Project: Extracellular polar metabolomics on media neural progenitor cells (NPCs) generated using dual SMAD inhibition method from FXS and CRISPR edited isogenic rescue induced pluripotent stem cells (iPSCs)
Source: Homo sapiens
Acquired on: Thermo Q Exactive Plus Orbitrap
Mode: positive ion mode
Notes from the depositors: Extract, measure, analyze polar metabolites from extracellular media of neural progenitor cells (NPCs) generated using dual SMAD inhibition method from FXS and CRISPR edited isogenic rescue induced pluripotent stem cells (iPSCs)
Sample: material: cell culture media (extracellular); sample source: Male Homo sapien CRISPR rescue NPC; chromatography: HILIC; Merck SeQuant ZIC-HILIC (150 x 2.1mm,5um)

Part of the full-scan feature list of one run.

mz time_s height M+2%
180.102 406 5.5e5 -
182.081 407 2.5e7 1
136.076 407 9.8e6 -
165.054 407 8.5e6 -
119.049 407 2.4e6 -
147.044 407 2.1e6 -
91.055 407 1.4e6 -
250.050 409 4.2e6 8
123.044 409 3.6e6 -
95.049 409 7.0e5 -
118.065 409 5.9e5 -
138.102 410 5.1e6 -
104.118 410 3.1e6 -
124.087 410 3.0e6 -
104.107 410 3.0e6 -
156.042 410 1.9e6 8
126.103 410 1.8e6 -
87.092 410 1.7e6 -
90.092 410 1.4e6 -
145.133 410 7.7e5 -
114.103 410 5.5e5 -
240.095 412 1.7e6 -
136.062 413 6.8e6 -
121.065 413 5.3e5 -
224.128 414 2.1e6 -
218.113 416 1.8e6 -
122.081 417 2.2e7 -
88.076 417 9.1e6 -
123.055 417 3.7e6 -
126.103 417 1.3e6 -
104.071 419 2.6e6 -
127.087 419 1.4e6 -
114.066 419 8.7e5 -
146.117 423 1.6e6 -
113.107 424 4.3e6 -
179.126 424 9.7e5 -
105.102 426 8.8e6 -
123.055 426 3.8e6 -
102.092 426 8.9e5 -
247.166 426 5.4e5 -
162.112 427 2.6e8 1
88.076 427 9.5e6 -
146.117 427 2.3e6 -
194.117 427 1.5e6 -
163.109 427 8.7e5 -
123.040 427 8.3e5 16
136.062 429 7.3e6 -
124.087 429 3.4e6 -
104.107 429 2.3e6 -
129.102 429 1.9e6 -
111.092 429 1.2e6 -
74.097 433 7.2e6 -
132.102 433 6.7e5 -
139.018 433 5.6e5 -
166.053 434 1.4e6 -
113.107 437 3.6e6 -
123.055 442 5.2e6 -
255.100 442 3.1e6 4
136.062 443 1.1e7 -
104.107 443 2.0e6 -
90.092 443 1.4e6 -
276.195 443 7.8e5 -
252.144 445 8.7e5 -
212.095 446 3.7e7 -
214.091 446 1.7e6 -
168.077 446 1.5e6 -
267.137 450 4.6e6 4
264.107 450 5.5e5 -
178.122 455 8.0e6 -
213.098 456 2.9e6 -
282.118 456 2.4e6 -
284.133 456 7.8e5 -
123.055 457 4.6e6 -
137.065 457 5.6e5 -
194.102 459 3.4e6 -
120.066 459 3.0e6 -
152.118 459 1.3e6 -
111.092 459 1.0e6 -
74.061 459 1.0e6 -
140.118 460 2.9e6 -
205.068 460 1.9e6 -
104.107 460 1.9e6 -
87.092 462 1.9e6 -
213.123 462 1.1e6 -
277.061 462 5.9e5 -
126.103 463 1.5e6 -
83.061 463 1.3e6 -
141.102 463 1.2e6 -
156.042 463 9.3e5 -
217.061 465 2.0e6 -
112.087 465 7.3e5 -
95.061 466 2.4e6 -
195.080 466 1.0e6 -
120.066 467 3.5e7 1
74.061 467 9.0e6 -
102.055 467 8.3e6 -
136.062 467 5.2e6 -
104.118 467 4.5e6 -
156.070 467 1.1e6 -
88.076 469 1.2e7 -
106.086 469 4.2e6 -
127.087 469 1.9e6 -
318.129 469 1.6e6 -
231.134 469 8.7e5 -
250.093 469 6.5e5 -
105.102 470 1.1e7 -
195.113 470 1.5e6 -
126.103 470 1.5e6 -
212.139 470 1.0e6 -
177.102 470 7.7e5 -
202.107 470 5.5e5 -
156.077 472 2.1e8 -
110.071 472 7.0e7 -
111.055 472 9.1e6 -
83.061 472 3.8e6 -
95.061 472 3.3e6 -
112.087 472 1.8e6 -
166.097 472 1.0e6 -
134.071 472 5.8e5 -
89.108 472 5.7e5 -
93.045 473 2.5e6 -
157.074 473 2.1e6 -
81.045 473 5.6e5 -
190.097 473 5.6e5 -
178.058 474 5.3e6 -
72.081 474 3.1e6 -
154.097 474 6.0e5 -
220.108 476 1.9e6 -
202.097 476 1.2e6 -
291.118 477 1.3e6 -
238.118 477 9.5e5 -
132.077 479 1.9e7 1
180.086 479 5.4e5 -
90.055 480 7.4e6 -
104.118 480 4.9e6 -
203.052 480 3.6e6 -
87.092 480 3.1e6 -
258.110 480 1.7e6 -
104.071 480 1.4e6 -
261.087 480 1.1e6 -
200.044 480 1.0e6 -
281.029 480 1.0e6 -
391.101 480 9.4e5 -
162.076 480 7.8e5 -
144.113 480 7.5e5 -
290.075 480 7.1e5 -
220.557 480 5.5e5 -
309.129 482 1.5e7 2
84.045 482 1.2e7 -
234.077 482 1.0e7 4
165.051 482 6.3e5 -
131.118 483 6.7e6 -
250.050 483 5.6e6 7
156.042 483 2.1e6 -
140.068 483 1.7e6 -
230.149 483 1.0e6 -
331.110 484 5.8e6 -
101.071 484 3.6e6 -
85.048 484 2.2e6 -
104.107 484 2.1e6 -
274.139 484 6.4e5 -
169.058 486 1.7e7 -
151.048 486 4.0e6 -
152.032 486 2.4e6 -
113.107 486 2.1e6 -
105.102 487 8.3e6 -
211.107 487 1.2e6 -
185.032 487 1.0e6 -
130.042 487 6.5e5 -
347.084 487 6.0e5 -
191.040 489 6.4e5 -
84.045 490 9.1e7 -
131.118 490 1.1e7 -
86.060 490 4.2e6 -
147.070 490 2.3e6 -
153.066 490 2.0e6 -
95.061 490 1.2e6 -
130.056 490 1.1e6 -
147.084 490 1.1e6 -
103.087 490 1.0e6 -
147.094 490 6.3e5 -
130.036 490 5.6e5 -
218.128 491 1.2e6 -
236.139 491 8.4e5 -
130.062 491 5.9e5 -
130.040 491 5.7e5 -
147.076 493 3.9e8 1
131.053 493 2.3e7 14
148.079 493 2.2e7 1
101.071 493 8.9e6 -
171.076 493 8.8e6 -
148.073 493 3.1e6 -
146.081 493 2.7e6 -
128.071 493 1.2e6 56
80.050 493 8.5e5 -
315.114 493 7.5e5 -
130.050 494 4.1e8 1
84.045 494 1.0e8 -
85.029 494 1.0e6 -
132.121 494 7.1e5 -
112.039 494 6.7e5 -
331.092 494 5.6e5 -
79.042 494 5.6e5 -
173.092 494 5.5e5 -
129.066 499 9.0e6 -
74.097 499 5.9e6 -
86.060 499 3.6e6 -
124.087 499 1.8e6 -
194.128 499 1.5e6 -
255.097 499 8.0e5 -
180.113 499 7.2e5 -
239.102 499 5.7e5 -
196.144 499 5.5e5 -
165.102 499 5.4e5 -
133.061 500 5.3e6 -
576.192 500 1.4e6 -
381.078 500 1.1e6 -
225.053 500 5.3e5 -
365.105 501 1.8e7 3
87.056 501 7.4e5 -
110.060 501 6.8e5 -
88.076 503 9.8e6 -
280.186 506 7.7e5 -
105.102 508 1.0e7 -
74.097 508 6.4e6 -
106.050 511 1.7e6 -
178.122 513 5.9e6 -
124.087 513 1.9e6 -
127.087 513 1.1e6 -
193.097 513 8.5e5 -
237.087 513 5.6e5 -
105.102 519 1.3e7 -
106.050 519 4.2e6 -
126.103 519 1.4e6 -
88.040 519 5.4e5 -
148.060 520 1.4e7 1
88.076 521 1.2e7 -
102.055 521 1.3e6 -
192.024 521 5.4e5 -
138.102 523 3.0e6 -
124.087 523 1.8e6 -
203.175 524 1.1e6 -
88.076 529 1.2e7 -
74.097 529 6.8e6 -
184.073 529 8.5e5 -
124.087 530 1.9e6 -
134.045 530 1.3e6 -
178.008 530 5.8e5 -
105.102 534 1.2e7 -
126.103 534 1.2e6 -
74.097 540 6.2e6 -
136.062 541 5.0e6 -
192.032 541 8.3e5 -
88.076 547 1.2e7 -
105.102 549 1.2e7 -
90.092 550 1.0e6 -
140.118 552 2.2e6 -
111.092 552 1.0e6 -
127.087 553 7.4e5 -
168.069 553 6.4e5 -
105.102 556 1.3e7 -
114.103 556 1.2e6 -
115.087 556 1.1e6 -
113.107 557 3.0e6 -
140.118 557 2.4e6 -
263.013 557 1.6e6 9
126.103 557 1.2e6 -
128.118 557 6.8e5 -
241.031 559 6.3e6 9
309.165 564 7.6e5 -
105.102 566 1.4e7 -
124.087 566 1.9e6 -
70.066 567 5.7e5 -
136.062 572 5.1e6 -
104.107 575 7.0e6 -
90.092 575 9.0e5 -
140.118 576 1.8e6 -
104.071 576 1.2e6 -
114.066 576 6.1e5 -
89.079 577 6.4e5 -
124.087 579 1.8e6 -
87.092 579 1.6e6 -
90.092 579 1.0e6 -
105.110 580 1.4e6 -
88.076 583 1.4e7 -
104.107 585 8.1e7 -
74.097 585 7.3e6 -
114.091 585 1.1e6 -
123.055 587 4.7e6 -
136.062 589 4.5e6 -
114.091 589 1.1e6 -
139.018 589 7.3e5 -
74.097 590 6.7e6 -
104.107 592 2.4e8 -
124.087 593 1.6e6 -
104.104 596 1.8e6 -
104.111 596 1.7e6 -
123.040 599 1.2e6 -
337.171 600 1.1e7 2
104.107 602 1.8e8 -
113.107 602 2.6e6 -
136.062 605 4.1e6 -
112.087 605 1.3e6 -
309.165 605 1.2e6 -
90.092 606 8.9e5 -
105.110 607 5.0e6 -
140.082 607 1.4e6 -
74.097 609 7.0e6 -
112.087 609 1.3e6 -
130.097 609 5.4e5 -
265.111 610 4.6e7 4
122.071 610 1.7e7 -
88.076 612 1.1e7 -
144.048 613 7.2e6 -
139.098 615 7.2e5 -
81.045 616 7.2e5 -
112.087 618 1.2e6 -
81.045 620 5.6e5 -
105.102 623 1.2e7 -
123.055 625 4.8e6 -
90.092 625 1.1e6 -
74.097 626 7.3e6 -
124.087 626 1.6e6 -
72.081 628 1.4e6 -
87.092 630 1.3e6 -
90.092 630 1.1e6 -
140.082 632 2.1e6 -
115.087 632 7.0e5 -
88.076 633 1.2e7 -
105.102 633 1.2e7 -
136.062 633 4.6e6 -
140.118 633 1.3e6 -
95.061 633 7.0e5 -
139.018 633 6.6e5 -
104.118 635 2.0e6 -
203.150 635 8.1e5 -
88.076 636 1.3e7 -
90.092 646 1.2e6 -
104.071 646 9.2e5 -
124.087 649 1.5e6 -
119.090 649 7.6e5 -
239.106 649 5.3e5 -
123.055 653 6.2e6 -
136.062 656 5.8e6 -
126.055 656 9.7e5 -
124.087 658 1.4e6 -
90.092 659 9.3e5 -
74.097 662 6.7e6 -
141.102 662 6.6e5 -
88.076 664 1.2e7 -
74.097 664 6.0e6 -
105.102 665 1.2e7 -
195.113 666 9.7e5 -
177.102 666 6.7e5 -
126.103 666 6.2e5 -
88.076 669 1.2e7 -
105.102 679 1.2e7 -
87.092 679 1.3e6 -
139.018 679 6.4e5 -
90.092 681 9.9e5 -
74.097 685 6.2e6 -
89.079 685 6.0e5 -
88.076 691 1.2e7 -
136.062 691 5.2e6 -
104.107 691 1.4e6 -
124.087 692 1.4e6 -
87.092 697 1.2e6 -
105.102 705 1.2e7 -
104.071 710 8.8e5 -
124.087 713 1.3e6 -
74.097 714 6.6e6 -
87.092 714 1.3e6 -
88.076 724 1.3e7 -
105.102 724 1.2e7 -
90.092 727 9.3e5 -
105.102 733 1.2e7 -
124.087 734 1.3e6 -
90.092 734 9.3e5 -
130.086 737 1.3e6 -
104.071 737 8.1e5 -
95.061 737 7.7e5 -
74.097 743 7.3e6 -
84.081 743 4.6e6 -
72.081 744 1.6e6 -
251.160 746 1.3e7 1
233.149 746 1.2e6 -
87.092 747 1.6e6 -
147.113 752 2.7e7 1
130.086 752 1.9e7 -
84.081 752 9.9e6 -
123.055 752 5.7e6 -
191.102 752 1.3e6 -
104.118 753 2.6e6 -
129.102 753 1.6e6 -
191.076 753 6.2e5 -
90.092 755 8.8e5 -
105.102 756 1.1e7 -
72.081 757 1.6e6 -
128.071 757 7.8e5 -
84.081 759 7.3e6 -
